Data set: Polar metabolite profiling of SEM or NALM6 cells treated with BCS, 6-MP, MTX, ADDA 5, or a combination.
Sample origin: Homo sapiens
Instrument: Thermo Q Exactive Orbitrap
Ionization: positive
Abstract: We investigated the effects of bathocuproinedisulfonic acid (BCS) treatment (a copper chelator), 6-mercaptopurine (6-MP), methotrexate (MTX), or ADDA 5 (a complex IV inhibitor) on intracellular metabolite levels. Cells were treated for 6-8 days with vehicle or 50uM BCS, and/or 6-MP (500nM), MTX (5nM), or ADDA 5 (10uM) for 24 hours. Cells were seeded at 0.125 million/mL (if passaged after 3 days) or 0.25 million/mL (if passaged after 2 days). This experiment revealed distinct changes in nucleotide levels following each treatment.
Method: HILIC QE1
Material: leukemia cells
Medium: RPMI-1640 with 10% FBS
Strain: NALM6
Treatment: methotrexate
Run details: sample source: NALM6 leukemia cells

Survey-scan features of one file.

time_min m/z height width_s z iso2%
5.43 178.108 5.3e5 39 - -
5.43 225.086 4.8e5 21 - -
5.43 124.079 4.4e5 10 - -
5.43 97.076 2.7e5 6 - -
5.43 117.066 2.3e5 18 - -
5.43 73.076 2.2e5 18 - -
5.43 129.102 1.8e5 26 - -
5.43 195.135 1.5e5 32 - -
5.43 202.180 1.2e5 67 - -
5.43 338.156 1.2e5 58 - -
5.43 138.091 1.2e5 51 - -
5.43 180.096 1.1e5 34 - -
5.43 127.086 8.9e4 16 - -
5.43 133.079 8.5e4 16 - -
5.43 245.113 8.3e4 13 - -
5.43 336.064 8.0e4 22 - -
5.43 209.055 7.4e4 14 - -
5.43 299.086 6.9e4 11 - -
5.45 82.052 6.1e5 8 - -
5.45 189.087 3.7e5 21 - -
5.45 124.097 2.8e5 14 - -
5.45 438.123 1.5e5 21 - -
5.45 184.073 1.2e5 35 - -
5.45 258.108 1.1e5 14 - -
5.45 150.127 9.3e4 37 - -
5.45 151.050 8.8e4 21 - -
5.45 304.102 8.7e4 45 - -
5.45 393.290 8.5e4 19 - -
5.45 305.133 8.5e4 27 - -
5.45 154.080 8.0e4 26 - -
5.48 213.123 7.2e4 19 - -
5.51 288.090 8.0e4 13 - -
5.53 220.081 9.3e5 64 - -
5.53 337.030 5.8e5 10 - -
5.53 217.045 4.8e5 8 - -
5.53 256.056 3.8e5 6 - -
5.53 428.083 3.3e5 14 - -
5.53 170.092 1.5e5 45 - -
5.53 240.050 1.5e5 19 - -
5.53 191.066 1.3e5 69 - -
5.53 815.934 1.2e5 18 - -
5.53 416.000 1.1e5 24 - -
5.53 285.071 9.7e4 19 - -
5.53 349.123 8.4e4 13 - -
5.53 415.028 8.0e4 16 - -
5.53 290.268 7.3e4 24 - -
5.53 320.069 6.5e4 24 - -
5.56 192.050 3.5e5 22 - -
5.56 205.191 1.6e5 51 - -
5.56 233.065 1.4e5 26 - -
5.56 223.100 1.3e5 30 - -
5.56 210.060 1.2e5 29 - -
5.56 124.104 1.2e5 34 - -
5.56 185.055 1.1e5 19 - -
5.56 284.069 1.1e5 10 - -
5.56 103.086 9.8e4 55 - -
5.56 274.074 9.7e4 11 - -
5.56 148.096 9.4e4 14 - -
5.56 297.107 8.2e4 22 - -
5.56 380.118 7.8e4 11 - -
5.59 168.011 7.4e5 8 - -
5.59 184.006 3.4e5 8 - -
5.59 438.059 3.0e5 10 - -
5.59 134.117 1.3e5 21 - -
5.59 228.232 1.2e5 66 - -
5.59 199.983 9.8e4 14 - -
5.59 150.026 8.6e4 21 - -
5.59 327.118 8.6e4 19 - -
5.59 136.050 8.2e4 19 - -
5.59 135.055 8.1e4 18 - -
5.59 194.044 8.0e4 42 - -
5.59 130.086 7.3e4 18 - -
5.62 276.107 2.2e5 18 - -
5.62 124.070 1.5e5 22 - -
5.62 303.081 9.9e4 14 - -
5.62 420.318 9.8e4 32 - -
5.62 145.060 7.6e4 13 - -
5.64 174.039 2.8e5 26 - -
5.64 804.940 1.6e5 27 - -
5.64 124.101 1.6e5 29 - -
5.64 287.123 1.5e5 22 - -
5.64 410.101 1.5e5 13 - -
5.64 264.107 1.3e5 51 - -
5.64 84.055 1.1e5 26 - -
5.64 185.164 1.0e5 19 - -
5.64 347.108 9.8e4 18 - -
5.64 216.050 7.0e4 24 - -
5.67 182.190 1.1e6 42 1 -
5.67 410.073 4.1e5 6 - -
5.67 160.133 3.8e5 24 - -
5.67 146.044 3.3e5 18 - -
5.67 384.076 2.4e5 8 - -
5.67 388.048 2.3e5 5 - -
5.67 263.087 2.3e5 5 - -
5.67 332.060 2.3e5 10 - -
5.67 218.065 2.0e5 18 - -
5.67 722.509 2.0e5 69 - -
5.67 366.065 1.9e5 11 - -
5.67 246.108 1.4e5 14 - -
5.67 339.129 1.4e5 27 - -
5.67 618.059 1.4e5 8 - -
5.67 143.045 1.2e5 24 - -
5.67 304.065 1.1e5 6 - -
5.67 389.031 9.5e4 10 - -
5.67 232.100 8.8e4 22 - -
5.67 373.280 7.9e4 21 - -
5.67 100.039 6.5e4 10 - -
5.67 124.106 6.3e4 6 - -
5.70 116.070 6.9e5 6 - -
5.70 718.573 1.2e5 16 - -
5.70 521.195 1.2e5 11 - -
5.70 194.117 1.1e5 48 - -
5.70 135.101 8.6e4 19 - -
5.70 452.246 8.2e4 10 - -
5.70 124.066 7.9e4 13 - -
5.70 396.997 7.0e4 13 - -
5.70 192.138 6.7e4 11 - -
5.72 213.159 8.3e4 32 - -
5.72 211.180 7.8e4 18 - -
5.75 112.039 7.1e5 93 - -
5.75 72.081 2.8e5 21 - -
5.75 150.076 9.8e4 22 - -
5.75 305.141 8.4e4 27 - -
5.75 154.080 8.0e4 22 - -
5.75 123.096 7.1e4 14 - -
5.75 280.101 5.8e4 14 - -
5.78 77.091 6.0e5 16 - -
5.78 168.011 5.2e5 8 - -
5.78 201.050 9.2e4 19 - -
5.78 199.144 7.5e4 24 - -
5.78 203.055 4.9e4 16 - -
5.80 124.093 6.6e5 19 - -
5.80 300.068 6.2e5 18 1 -
5.80 181.028 4.9e5 34 - -
5.80 397.145 4.4e5 18 - -
5.80 182.044 2.5e5 22 - -
5.80 134.081 1.1e5 18 - -
5.80 124.732 9.5e4 14 - -
5.80 286.248 7.9e4 10 - -
5.80 237.163 7.6e4 18 - -
5.80 257.113 7.1e4 10 - -
5.83 386.162 2.6e5 69 - -
5.83 299.085 1.7e5 40 - -
5.83 222.055 1.1e5 16 - -
5.83 123.447 9.6e4 8 - -
5.83 116.066 9.2e4 6 - -
5.86 241.154 6.1e5 16 - -
5.86 240.109 2.8e5 30 - -
5.86 507.259 1.2e5 11 - -
5.86 522.251 1.2e5 39 - -
5.88 518.256 6.4e5 66 1 -
5.88 435.219 4.9e5 24 - -
5.88 438.220 3.5e5 67 1 -
5.88 393.150 3.2e5 13 - -
5.88 370.167 2.9e5 18 - -
5.88 336.139 2.8e5 14 - -
5.88 461.358 2.7e5 69 - -
5.88 199.001 2.2e5 18 - -
5.88 242.124 1.9e5 26 - -
5.88 242.157 1.8e5 13 - -
5.88 410.373 1.6e5 74 - -
5.88 503.229 1.6e5 39 - -
5.88 320.078 1.5e5 19 - -
5.88 158.092 9.3e4 16 - -
5.88 330.336 8.6e4 11 - -
5.88 172.141 8.5e4 29 - -
5.88 316.042 7.9e4 16 - -
5.88 118.065 7.7e4 18 - -
5.88 173.165 7.2e4 10 - -
5.88 213.098 7.1e4 11 - -
5.88 223.071 7.0e4 11 - -
5.88 96.044 6.2e4 14 - -
5.91 120.060 2.0e5 10 - -
5.91 174.127 1.0e5 63 - -
5.94 120.069 2.1e5 10 - -
5.94 852.886 1.0e5 13 - -
5.94 231.108 7.7e4 6 - -
5.96 197.000 3.9e5 18 - -
5.96 206.077 1.3e5 24 - -
5.96 140.002 1.2e5 26 - -
5.96 183.061 1.2e5 26 - -
5.96 433.330 9.0e4 18 - -
5.96 199.999 6.8e4 11 - -
5.99 165.051 4.6e5 32 - -
5.99 295.053 3.0e5 35 - -
5.99 383.101 1.3e5 14 - -
5.99 137.094 1.0e5 29 - -
6.04 358.124 9.5e5 13 - -
6.04 271.092 7.5e5 13 - -
6.04 168.011 7.0e5 6 - -
6.04 415.097 4.8e5 18 - -
6.04 298.053 3.8e5 13 - -
6.04 120.060 3.7e5 13 - -
6.04 184.006 3.5e5 8 - -
6.04 116.066 3.0e5 18 - -
6.04 349.087 3.0e5 13 - -
6.04 286.103 2.8e5 16 - -
6.04 332.061 2.4e5 8 - -
6.04 274.079 2.3e5 11 - -
6.04 172.024 1.6e5 13 - -
6.04 269.113 1.5e5 40 - -
6.04 84.055 1.2e5 8 - -
6.04 373.123 1.2e5 11 - -
6.04 409.085 9.1e4 10 - -
6.07 387.103 9.7e5 16 - -
6.07 124.063 7.5e5 10 - -
6.07 204.086 7.1e5 34 - -
6.07 361.123 7.0e5 13 - -
6.07 186.076 6.6e5 21 - -
6.07 452.075 6.5e5 13 - -
6.07 289.102 6.0e5 18 - -
6.07 359.108 5.9e5 34 - -
6.07 258.060 5.7e5 16 - -
6.07 347.108 5.6e5 16 - -
6.07 195.076 5.6e5 43 - -
6.07 199.071 5.3e5 14 - -
6.07 403.079 5.0e5 14 - -
6.07 277.102 4.7e5 13 - -
6.07 343.113 4.5e5 11 - -
6.07 386.119 4.5e5 14 - -
6.07 391.134 3.8e5 10 - -
6.07 438.059 3.6e5 16 - -
6.07 380.090 3.6e5 14 - -
6.07 344.108 3.4e5 14 - -
6.07 328.077 3.3e5 14 - -
6.07 385.069 3.3e5 13 - -
6.07 241.081 3.3e5 19 - -
6.07 228.050 3.3e5 14 - -
6.07 340.113 3.1e5 19 - -
6.07 371.108 2.9e5 14 - -
6.07 242.113 2.8e5 10 - -
6.07 118.050 2.7e5 42 - -
6.07 385.087 2.7e5 16 - -
6.07 404.129 2.6e5 11 - -
6.07 396.085 2.6e5 14 - -
6.07 315.118 2.6e5 19 - -
6.07 261.144 2.5e5 11 - -
6.07 329.097 2.5e5 21 - -
6.07 403.098 2.5e5 27 - -
6.07 425.140 2.3e5 10 - -
6.07 476.036 2.3e5 10 - -
6.07 423.048 2.2e5 10 - -
6.07 389.118 2.0e5 22 - -
6.07 357.092 2.0e5 14 - -
6.07 206.066 1.9e5 18 - -
6.07 117.067 1.8e5 13 - -
6.07 313.066 1.8e5 10 - -
6.07 316.113 1.8e5 42 - -
6.07 424.080 1.7e5 13 - -
6.07 372.139 1.7e5 13 - -
6.07 186.039 1.6e5 11 - -
6.07 118.075 1.6e5 30 - -
6.07 297.069 1.6e5 13 - -
6.07 297.108 1.6e5 13 - -
6.07 244.093 1.6e5 21 - -
6.07 527.095 1.5e5 8 - -
6.07 102.091 1.4e5 74 - -
6.07 238.082 1.4e5 14 - -
6.07 323.087 9.8e4 8 - -
6.07 288.118 8.9e4 18 - -
6.10 233.065 9.0e5 21 - -
6.10 538.003 7.8e5 14 1 -
6.10 306.081 6.4e5 18 - -
6.10 211.071 5.6e5 18 - -
6.10 319.065 3.7e5 24 - -
6.10 317.097 3.1e5 18 - -
6.10 341.097 2.6e5 30 - -
6.10 255.061 2.2e5 24 - -
6.10 269.076 2.1e5 32 - -
6.10 512.096 1.9e5 13 - -
6.10 368.108 1.8e5 13 - -
6.10 151.050 1.6e5 26 - -
6.10 371.054 1.6e5 8 - -
6.10 350.059 1.5e5 10 - -
6.10 100.082 1.4e5 19 - -
6.10 310.066 1.4e5 8 - -
6.10 143.045 1.3e5 10 - -
6.10 333.092 1.2e5 21 - -
6.12 103.039 1.0e6 29 - -
6.12 215.054 5.4e5 29 - -
6.12 85.028 3.8e5 30 - -
6.12 316.065 3.5e5 19 - -
6.12 177.065 3.4e5 35 - -
6.12 116.075 3.3e5 30 - -
6.12 325.064 2.8e5 14 - -
6.12 116.074 2.5e5 19 - -
6.12 640.034 2.2e5 13 - -
6.12 229.154 2.0e5 27 - -
6.12 317.047 1.9e5 24 - -
6.12 304.102 1.6e5 32 - -
6.12 302.086 1.5e5 18 - -
6.12 150.055 1.5e5 116 - -
6.12 345.129 1.1e5 16 - -
6.15 70.065 6.8e5 30 - -
6.15 228.061 3.8e5 16 - -
6.15 419.129 3.4e5 14 - -
6.15 146.081 3.1e5 24 - -
6.15 227.066 3.0e5 21 - -
6.15 302.098 2.9e5 18 - -
6.15 165.066 2.6e5 34 - -
6.15 109.039 2.4e5 13 - -
6.15 379.106 2.4e5 22 - -
6.15 356.108 1.9e5 22 - -
6.15 374.118 1.6e5 10 - -
6.15 772.066 1.6e5 10 - -
6.15 378.102 1.5e5 14 - -
6.15 445.108 1.4e5 10 - -
6.15 180.076 1.4e5 13 - -
6.15 342.129 1.2e5 13 - -
6.15 332.097 1.2e5 18 - -
6.18 187.071 7.6e5 24 - -
6.18 378.139 5.9e5 18 - -
6.18 156.065 4.0e5 27 - -
6.18 375.103 3.5e5 19 - -
6.18 433.108 2.6e5 16 - -
6.18 414.096 2.4e5 13 - -
6.18 212.055 2.4e5 56 - -
6.18 121.081 2.1e5 26 - -
6.18 301.102 2.1e5 22 - -
6.18 121.076 2.1e5 35 - -
6.18 187.107 2.1e5 13 - -
6.18 291.081 2.0e5 18 - -
6.18 279.058 1.9e5 22 - -
6.18 255.097 1.8e5 24 - -
6.18 303.118 1.8e5 48 - -
6.18 258.108 1.5e5 24 - -
6.18 107.060 1.5e5 14 - -
6.18 139.086 1.5e5 30 - -
6.18 311.086 1.4e5 11 - -
6.18 399.102 1.3e5 14 - -
6.18 234.077 1.3e5 10 - -
6.18 202.090 1.3e5 30 - -
6.20 127.050 5.5e5 19 - -
6.20 382.134 4.9e5 19 - -
6.20 121.062 2.3e5 24 - -
6.20 116.067 2.0e5 14 - -
6.20 268.102 1.3e5 22 - -
6.20 242.077 1.3e5 11 - -
6.23 123.044 3.9e5 19 - -
6.23 119.049 2.9e5 21 - -
6.23 228.086 2.8e5 8 - -
6.23 127.076 2.7e5 19 - -
6.23 75.075 2.4e5 30 - -
6.23 690.014 2.2e5 13 - -
6.23 179.081 2.1e5 37 - -
6.23 142.095 2.0e5 10 - -
6.23 244.081 1.9e5 75 - -
6.23 182.092 1.8e5 29 - -
6.23 150.102 1.6e5 43 - -
6.23 390.102 1.5e5 32 - -
6.23 195.135 1.5e5 77 - -
6.23 217.118 1.4e5 14 - -
6.23 369.092 1.3e5 18 - -
6.23 383.054 1.3e5 14 - -
6.26 175.071 4.2e5 21 - -
6.26 156.074 3.6e5 14 - -
6.26 202.108 3.4e5 26 - -
6.26 147.044 2.9e5 18 - -
6.26 124.099 2.7e5 24 - -
6.26 197.103 2.3e5 22 - -
6.26 148.087 2.1e5 32 - -
6.26 202.118 1.9e5 64 - -
6.26 73.076 1.8e5 22 - -
6.26 168.011 1.8e5 18 - -
6.26 256.106 1.7e5 14 - -
6.26 72.044 1.5e5 10 - -
6.28 101.071 7.6e5 19 - -
6.28 188.101 7.4e5 16 - -
6.28 196.119 5.2e5 106 - -
6.28 115.039 3.4e5 26 - -
6.28 138.055 3.0e5 88 - -
6.28 321.128 3.0e5 24 - -
6.28 261.060 2.8e5 24 - -
6.28 393.038 2.5e5 26 - -
6.28 197.044 2.2e5 30 - -
6.28 273.107 2.1e5 35 - -
6.28 256.078 2.0e5 16 - -
6.28 113.034 1.7e5 35 - -
6.28 232.100 1.7e5 22 - -
6.28 173.081 1.7e5 13 - -
6.28 129.066 1.5e5 8 - -
6.31 230.113 1.0e6 26 - -
6.31 173.092 8.2e5 22 - -
6.31 174.076 7.6e5 34 - -
6.31 221.113 6.2e5 30 - -
6.31 164.055 5.6e5 66 - -
6.31 190.071 4.9e5 30 - -
6.31 161.092 4.7e5 18 - -
6.31 215.102 4.7e5 47 - -
6.31 143.081 4.6e5 34 - -
6.31 208.045 4.3e5 14 - -
6.31 168.065 3.1e5 37 - -
6.31 333.129 3.1e5 43 - -
6.31 169.060 3.0e5 34 - -
6.31 176.091 3.0e5 30 - -
6.31 257.089 2.9e5 19 - -
6.31 130.067 2.9e5 18 - -
6.31 319.113 2.8e5 32 - -
6.31 205.081 2.7e5 30 - -
6.31 285.107 2.4e5 32 - -
